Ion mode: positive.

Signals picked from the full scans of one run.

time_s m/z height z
139 231.907 4.7e3 -
140 485.358 5.0e4 1
140 243.184 3.0e4 -
140 229.155 2.9e4 -
140 205.097 5.6e4 1
140 170.060 4.6e4 1
140 188.318 2.9e4 -
140 159.092 2.8e4 -
140 117.057 2.4e4 -
140 132.080 2.2e4 1
140 115.053 2.0e4 -
140 289.049 2.0e4 -
140 438.587 1.5e4 3
140 227.078 1.4e4 -
140 130.065 1.4e4 1
140 142.065 1.4e4 -
140 306.039 8.4e3 -
140 284.071 6.1e3 -
140 373.000 5.7e3 -
140 160.075 5.6e3 -
141 622.329 7.5e3 -
141 622.075 5.2e3 2
141 414.907 1.4e4 3
142 422.145 5.3e3 -
142 422.149 5.6e3 -
142 377.159 5.3e3 2
142 708.366 4.5e3 2
142 386.629 1.7e4 2
142 734.300 1.5e4 1
143 577.261 1.1e4 1
143 143.996 5.6e4 -
143 281.113 6.1e3 -
143 358.205 5.6e3 3
144 480.778 5.7e3 2
144 437.261 5.0e4 2
144 456.236 5.5e3 2
144 304.492 4.7e3 -
144 448.256 6.0e3 -
144 448.752 4.6e3 -
145 261.143 2.7e4 1
